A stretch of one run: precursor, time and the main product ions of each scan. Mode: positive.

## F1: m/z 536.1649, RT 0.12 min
73.0475 6
91.0578 5
149.0447 10
167.0553 28
223.0629 6
239.0940 5
281.0504 11
299.0613 100
301.6811 4
344.9755 11
359.0279 12
415.0360 25
503.1080 5

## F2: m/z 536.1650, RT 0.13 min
73.0474 5
91.0576 5
149.0446 11
167.0551 29
223.0638 5
239.0946 10
281.0503 13
299.0616 100
344.9763 10
359.0266 11
415.0365 17
503.1089 6

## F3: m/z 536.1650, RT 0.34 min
91.0579 9
149.0449 8
167.0552 23
239.0950 12
281.0529 10
299.0616 100
344.9758 13
359.0277 10
415.0362 20

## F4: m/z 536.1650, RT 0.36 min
91.0580 4
149.0449 10
167.0551 24
225.0427 4
239.0941 9
281.0515 10
299.0616 100
344.9775 7
359.0273 11
415.0377 17
503.1079 6

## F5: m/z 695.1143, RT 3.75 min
65.0694 5
174.9384 6
367.0127 10
385.0239 30
403.0340 100
415.0341 18
421.0453 11
427.0254 10
433.0427 12
445.0446 27
487.0498 21
505.0640 42
529.0656 34

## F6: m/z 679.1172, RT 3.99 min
351.0189 13
369.0282 62
381.0269 7
387.0386 100
392.0464 5
399.0384 24
405.0521 19
411.0383 32
417.0491 12
429.0484 43
448.2725 4
453.0461 5
471.0594 27
489.0706 44
513.0696 44
531.0833 7
633.1053 7

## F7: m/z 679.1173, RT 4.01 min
351.0209 12
369.0278 62
381.0281 5
387.0383 100
399.0387 21
405.0486 11
411.0377 26
417.0485 12
429.0496 38
453.0454 5
471.0609 27
489.0697 45
513.0711 43
633.1088 5

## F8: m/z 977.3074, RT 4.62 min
207.0651 7
217.0498 9
247.0972 6
259.0966 8
273.0754 5
289.1069 43
313.1070 7
335.0919 7
355.1168 11
365.1016 100
377.1022 5
389.1003 17
391.0864 5
391.1380 19
407.1111 40
409.1505 14
431.1120 43
449.1230 37
467.1319 14
473.1222 20
491.1292 7
515.1322 7
533.1448 8
551.1601 13
569.1655 31
737.2189 7
857.2626 12
977.3039 7

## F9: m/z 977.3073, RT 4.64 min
177.0548 6
259.0963 9
273.0732 5
289.1069 45
301.1065 4
313.1058 8
355.1172 8
365.1016 100
365.1473 5
389.1007 18
391.1378 11
407.1122 36
409.1489 13
431.1118 25
449.1236 26
467.1335 14
473.1232 17
515.1356 9
533.1423 7
551.1563 8
569.1639 24
737.2236 9
857.2542 14

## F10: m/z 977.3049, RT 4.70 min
82.9226 6
207.0659 7
259.0968 12
289.1067 47
313.1062 10
335.3177 12
335.3520 12
355.1192 7
365.1013 100
389.1007 11
391.1377 22
391.1873 7
407.1135 40
409.1483 21
431.1111 25
449.1243 28
467.1342 16
473.1195 15
515.1313 7
569.1635 28
670.4499 14
755.5959 6
857.2650 22

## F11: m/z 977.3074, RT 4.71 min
177.0544 5
207.0650 5
247.0965 6
259.0969 11
273.0756 7
289.1071 48
313.1062 8
323.0877 5
355.1178 9
365.1017 100
365.1475 6
379.1167 6
389.1011 16
391.1380 19
407.1122 50
409.1487 13
431.1128 21
449.1245 31
467.1374 17
473.1237 19
491.1322 5
515.1299 8
551.1528 11
569.1658 33
587.1826 4
737.2174 11
857.2617 18
977.3079 11

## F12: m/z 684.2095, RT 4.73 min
69.0342 7
91.0580 6
126.1465 5
141.8262 5
167.0559 7
193.1181 6
213.0401 7
225.0424 6
239.0703 100
239.0941 11
257.0791 5
281.0804 8
341.0199 5
341.0647 13
347.0056 5
355.0695 21
359.0292 46
365.1027 7
429.0894 24
451.0980 7
469.1104 6
487.1237 37
505.1333 12

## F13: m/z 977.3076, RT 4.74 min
289.1073 43
335.0940 9
365.1016 100
389.1003 11
391.1392 12
407.1125 39
409.1497 12
419.1116 6
431.1121 23
449.1213 28
467.1313 15
473.1267 16
515.1310 8
569.1630 27
657.4517 6
857.2624 15

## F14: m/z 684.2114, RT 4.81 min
69.0342 5
91.0577 5
109.0285 5
225.0423 5
239.0702 100
239.0928 5
281.0810 9
293.0788 6
341.0634 14
342.0709 5
347.0917 10
355.0699 9
359.0280 17
365.1013 5
429.0903 8
451.1026 9
469.1137 13
487.1229 73
505.1330 16

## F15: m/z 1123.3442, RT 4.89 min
119.0493 4
147.0441 100
289.1060 14
313.1067 5
355.1164 6
365.1030 10
389.1017 8
391.1394 6
403.1182 4
407.1107 14
431.1123 30
449.1222 12
473.1238 6
497.1225 4
515.1324 6
533.1436 12
551.1563 9
553.1501 6
569.1617 11
595.1578 4
697.1892 5
715.1995 10
737.2200 5
857.2657 7

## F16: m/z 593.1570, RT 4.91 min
211.0751 9
239.0701 100
240.0770 5
255.0642 4
257.0805 13
351.0854 10
395.0757 22
413.0818 5
413.1213 7
593.1624 59

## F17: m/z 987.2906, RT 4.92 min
162.0312 6
163.0388 100
233.0808 9
247.0962 28
259.0962 29
260.1040 6
273.0762 27
275.0915 48
288.0991 49
289.1076 43
293.0797 6
295.0584 6
301.1074 7
307.0601 11
313.1072 17
319.0602 7
341.1022 9
355.1165 16
363.0845 18
381.0956 9
391.1381 38
399.0931 8
409.1490 26
433.1291 11
450.1317 8
451.1377 46
570.1731 84
571.1803 77

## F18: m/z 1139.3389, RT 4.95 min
163.0388 100
217.0495 14
259.0962 17
289.1073 36
323.0914 13
325.0918 12
355.1170 16
365.1014 64
389.1007 16
391.1373 21
407.1109 48
409.1488 17
431.1124 83
449.1231 65
467.1333 19
473.1225 21
515.1337 15
527.1362 20
533.1410 13
551.1545 35
569.1608 62
611.1605 15
713.1819 13
731.1943 27
737.2228 19
857.2654 44
977.3000 21
1139.3433 10

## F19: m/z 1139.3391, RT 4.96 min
163.0388 100
177.0545 9
247.0965 8
259.0957 14
289.1070 49
313.1068 12
355.1163 15
365.1018 68
389.1010 13
391.1384 16
407.1115 46
409.1485 20
431.1121 81
449.1232 61
467.1300 21
473.1227 16
515.1349 12
527.1318 13
533.1452 20
551.1536 31
569.1628 51
611.1559 13
713.1845 14
731.1952 30
737.2230 11
857.2658 32
977.2961 23
1139.3408 10

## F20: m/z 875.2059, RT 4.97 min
331.0485 6
355.0486 7
373.0587 8
397.0592 7
415.0701 10
457.0797 61
475.0910 100
493.0996 5
755.1646 5
875.2078 11

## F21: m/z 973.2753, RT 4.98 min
177.0536 6
193.0490 6
239.0704 7
321.0748 4
333.0750 26
347.0897 6
351.0445 6
351.0860 100
375.0852 24
393.0964 30
399.0852 8
405.0970 6
417.0963 20
435.1079 29
453.1185 21
459.1068 9
471.1272 4
477.1173 6
495.1288 7
519.1266 9
537.1390 16
555.1494 24
589.1591 5
747.5174 4
835.2159 6
853.2356 9
955.2680 8
973.2701 15

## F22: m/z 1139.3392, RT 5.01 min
147.0442 18
163.0388 100
217.0489 12
247.0962 12
259.0962 18
289.1071 54
313.1067 12
323.0907 15
325.0925 11
355.1160 11
365.1015 86
389.1015 15
391.1391 23
407.1130 56
409.1502 18
431.1125 59
449.1225 72
467.1315 28
473.1227 18
527.1357 21
533.1454 16
551.1513 32
569.1650 61
611.1620 18
731.1934 36
737.2245 15
857.2626 38
977.3050 19

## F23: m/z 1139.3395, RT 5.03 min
147.0441 13
163.0388 100
217.0493 22
247.0957 12
259.0974 14
289.1066 51
313.1070 16
323.0912 11
355.1166 14
365.1018 74
391.1398 20
407.1133 49
409.1460 20
431.1125 39
449.1229 75
467.1343 23
473.1210 25
491.1352 10
515.1344 11
527.1320 19
533.1418 16
551.1510 30
569.1623 50
611.1558 19
731.1938 39
737.2206 17
857.2618 41
977.3066 30

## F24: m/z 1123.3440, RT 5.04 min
147.0440 100
259.0974 10
289.1080 18
313.1060 7
335.3587 6
365.1011 28
391.1385 10
407.1115 29
409.1481 11
431.1126 10
449.1228 21
467.1328 13
473.1254 10
509.1486 6
511.1382 8
515.1344 7
527.1524 7
551.1529 11
553.1481 14
569.1640 18
595.1583 7
715.1991 23
737.2260 6
746.2832 6
857.2584 22
977.2982 10
1003.2986 8
1123.3464 8

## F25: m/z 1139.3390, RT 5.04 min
147.0439 11
163.0388 100
217.0489 49
259.0970 18
273.0761 12
289.1066 59
313.1071 21
323.0916 13
355.1165 22
365.1009 78
389.1021 11
391.1392 24
407.1105 63
409.1477 16
431.1117 33
449.1224 84
467.1317 33
473.1215 19
515.1309 16
527.1343 19
551.1553 29
569.1594 62
611.1603 20
731.1927 52
737.2246 17
857.2669 50
977.3066 38
1139.3367 12

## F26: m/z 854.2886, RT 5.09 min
163.0389 7
211.0751 10
239.0699 100
257.0805 19
401.1228 13
419.1332 60

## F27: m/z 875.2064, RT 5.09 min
331.0490 7
457.0803 100
475.0914 41
493.1022 5
498.1049 4
875.2079 10

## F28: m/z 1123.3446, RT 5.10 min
119.0492 5
147.0439 100
207.0646 5
217.0491 17
259.0960 9
289.1065 18
309.0956 5
313.1072 8
355.1185 8
365.1014 29
391.1383 9
407.1124 24
409.1482 5
431.1112 14
449.1233 22
467.1335 10
473.1227 10
509.1456 5
511.1388 11
551.1541 10
553.1493 12
569.1653 17
595.1586 10
715.2005 19
737.2241 9
857.2621 16
977.3129 10
1003.2924 7

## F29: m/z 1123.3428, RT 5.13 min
147.0440 100
217.0491 7
259.0961 7
289.1066 16
313.1070 6
355.1174 5
365.1016 26
391.1393 8
407.1121 18
409.1480 8
431.1124 17
449.1223 20
467.1337 10
473.1223 8
511.1397 9
515.1361 5
533.1456 8
551.1547 12
553.1480 7
569.1658 15
595.1596 6
697.1931 5
715.2006 16
737.2240 7
857.2634 14
977.3057 6
1003.3018 6
1123.3367 5

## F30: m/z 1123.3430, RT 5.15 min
147.0440 100
217.0489 4
259.0965 6
289.1066 15
313.1073 6
355.1166 6
365.1011 19
389.1023 6
391.1373 8
407.1118 15
409.1487 7
431.1121 24
449.1227 17
467.1323 8
473.1224 7
511.1392 8
533.1421 6
551.1534 10
553.1493 6
569.1648 12
595.1589 6
697.1882 5
715.2008 14
737.2233 4
857.2670 11
977.3024 6
1003.3059 4
1123.3433 5

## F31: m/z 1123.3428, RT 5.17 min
147.0440 100
259.0966 7
289.1070 15
309.0960 4
313.1062 5
355.1179 6
365.1017 20
389.1004 5
391.1391 8
407.1119 14
409.1490 6
431.1119 22
449.1227 15
467.1317 7
473.1221 7
511.1382 8
515.1339 5
533.1445 8
551.1541 12
553.1481 6
569.1647 11
595.1586 6
697.1890 7
715.2010 13
737.2213 5
857.2644 10
977.2990 5

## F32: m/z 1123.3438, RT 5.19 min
119.0492 4
147.0440 100
217.0491 7
259.0961 6
289.1066 18
313.1074 6
355.1165 5
365.1021 22
389.1009 6
391.1370 7
407.1122 18
409.1483 7
431.1122 24
449.1237 21
467.1334 7
473.1235 9
511.1390 9
515.1351 6
533.1456 9
551.1570 10
553.1461 7
569.1665 14
595.1600 8
697.1953 5
715.2009 14
737.2272 4
857.2640 11
977.3049 5

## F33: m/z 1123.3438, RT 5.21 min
147.0439 100
217.0492 17
259.0966 7
289.1068 18
309.0970 6
313.1050 6
355.1166 7
365.1017 20
389.1020 6
391.1379 7
407.1118 20
409.1484 6
431.1122 18
449.1232 23
467.1346 9
473.1234 10
511.1388 9
515.1328 6
533.1451 5
551.1540 11
553.1484 10
569.1667 13
595.1599 7
715.2014 18
737.2213 6
857.2650 13
977.3110 5
1003.2966 5

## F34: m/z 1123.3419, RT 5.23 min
119.0493 5
147.0439 100
217.0493 9
259.0958 8
289.1069 24
313.1072 7
323.0923 6
355.1163 6
365.1016 32
391.1374 9
407.1121 17
409.1471 7
431.1119 13
449.1228 24
467.1331 10
473.1247 9
511.1377 11
515.1310 6
551.1552 11
553.1474 8
569.1647 20
595.1589 9
715.2023 21
737.2225 8
857.2628 15
977.3057 6
1003.3120 6
1123.3387 5

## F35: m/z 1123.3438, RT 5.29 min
147.0440 100
259.0958 9
289.1068 27
309.0966 6
313.1062 8
323.0909 5
355.1154 7
365.1014 36
391.1394 10
407.1129 18
409.1488 8
431.1135 13
449.1228 23
467.1330 11
473.1227 12
511.1361 14
515.1327 6
535.1388 7
551.1549 11
553.1492 8
569.1643 27
595.1603 7
715.1994 28
737.2189 10
857.2637 17
977.3043 11
1003.2894 8
1123.3394 6

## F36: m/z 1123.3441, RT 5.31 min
147.0440 100
247.0958 7
259.0955 10
273.0750 6
289.1065 23
313.1064 5
323.0929 5
355.1178 8
365.1011 34
389.1012 6
391.1378 8
407.1101 16
409.1499 9
431.1115 12
449.1244 20
467.1370 14
473.1252 12
511.1385 15
515.1343 6
551.1553 9
553.1470 5
569.1666 16
595.1583 8
715.2013 22
737.2196 10
857.2664 16
977.3068 8
1003.2979 9

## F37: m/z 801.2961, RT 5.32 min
57.0706 9
147.0439 100
229.1068 6
247.0959 12
259.0962 22
273.0753 4
289.1068 15
309.0962 7
313.1064 13
355.1172 14
391.1380 15
409.1496 8
417.1330 19
435.1435 49
555.1857 48
681.2491 5

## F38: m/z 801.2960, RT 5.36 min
57.0706 5
85.0652 5
147.0440 100
229.1086 6
247.0954 15
259.0966 19
289.1057 16
309.0972 7
313.1068 15
343.1188 5
355.1172 14
391.1386 20
409.1502 11
417.1352 19
435.1429 44
555.1863 55
681.2546 7
747.7249 4
764.7532 5

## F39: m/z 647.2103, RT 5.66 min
52.0728 3
93.9669 4
120.0629 4
137.1546 4
206.7929 5
231.8072 4
296.9019 4
335.4107 13
367.2539 5
467.1680 17
548.3795 4
549.3967 5
553.9902 6
647.2087 100

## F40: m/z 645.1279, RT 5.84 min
121.0287 13
147.0440 35
239.0701 100
263.0698 6
291.0881 4
335.3978 8
357.1122 13
385.1064 11
389.0516 8

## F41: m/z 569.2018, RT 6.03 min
161.0596 100
247.0960 14
259.0960 21
289.1065 11
313.1064 9
335.3775 4
355.1166 12
391.1353 10
431.1469 10
449.1585 19
569.2014 7

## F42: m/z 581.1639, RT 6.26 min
103.0316 6
129.9227 6
225.0709 5
239.0709 8
441.1153 100
441.2490 14
581.1614 78

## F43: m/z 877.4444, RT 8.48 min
264.9678 8
282.9805 20
300.9901 10
317.1795 15
335.2586 14
429.1115 4
599.2191 100
610.8204 4
617.2310 15
856.1479 5
877.4416 38

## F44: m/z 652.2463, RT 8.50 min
198.9688 12
230.9948 5
262.9303 12
265.9525 4
270.9564 5
273.0055 4
280.9424 11
298.9511 26
312.9664 10
313.2735 100
329.1775 9
336.9662 20
347.1895 5
354.9774 15
372.9881 86
385.2036 26
471.2380 4
593.2078 10
611.2181 50

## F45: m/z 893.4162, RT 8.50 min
198.9687 7
204.0792 4
298.9512 16
333.1514 100
335.2577 61
336.9676 11
354.9790 28
372.9884 39
407.1878 23
615.1900 44
633.2014 32
670.4466 5
746.4107 5

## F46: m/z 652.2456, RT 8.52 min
198.9688 12
230.9945 7
244.9416 4
262.9296 11
270.9561 9
280.9406 11
298.9526 30
312.9670 9
313.2734 100
329.1772 8
336.9666 29
347.1874 7
354.9762 17
372.9887 96
385.2031 17
414.0156 5
593.2073 5
611.2178 57
652.2414 5

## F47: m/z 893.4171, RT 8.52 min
198.9700 6
282.2588 6
298.9514 15
333.1511 100
335.2578 57
336.9683 8
354.9778 25
372.9890 39
407.1876 24
534.7289 6
615.1913 47
633.2043 33
649.0139 6
670.4346 6
882.2043 6

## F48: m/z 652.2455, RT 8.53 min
198.9694 11
218.9951 5
230.9954 9
262.9305 14
270.9576 8
273.0052 6
280.9413 12
298.9520 19
312.9660 7
313.2734 100
329.1769 9
336.9677 20
354.9782 13
372.9885 94
385.2028 25
453.2309 4
500.6881 4
551.1953 7
593.2038 6
611.2172 55

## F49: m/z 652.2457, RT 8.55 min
198.9686 10
230.9944 8
262.9302 12
280.9402 9
298.9519 24
312.9656 8
313.2731 100
313.3076 8
329.1779 13
336.9672 23
347.1902 6
354.9776 9
372.9880 96
385.2019 20
445.2227 5
519.1711 5
593.2080 7
611.2176 46

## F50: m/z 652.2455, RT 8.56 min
198.9687 19
243.0687 5
245.7356 5
262.9310 10
273.0053 7
280.9411 8
298.9529 25
312.9659 7
313.2736 100
314.9827 5
329.1776 9
336.9659 20
354.9794 10
372.9879 81
385.2027 17
471.2413 8
551.1943 9
593.2083 10
611.2172 57

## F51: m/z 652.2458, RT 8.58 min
82.9303 9
198.9684 13
262.9309 9
273.0036 6
298.9516 26
312.9664 14
313.2737 100
336.9671 22
347.1863 8
354.9788 12
372.9883 81
385.2041 21
504.5449 8
593.2098 8
611.2190 58

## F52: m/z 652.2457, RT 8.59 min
82.9309 9
198.9699 8
262.9304 14
298.9523 28
312.9660 10
313.2732 100
336.9659 19
354.9783 12
372.9886 82
385.2053 23
554.4464 7
611.2170 54

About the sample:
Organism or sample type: Aloe vera
Instrument: Orbitrap Fusion
Material: leaf
Setting: botanical garden, adult live plants
Dataset: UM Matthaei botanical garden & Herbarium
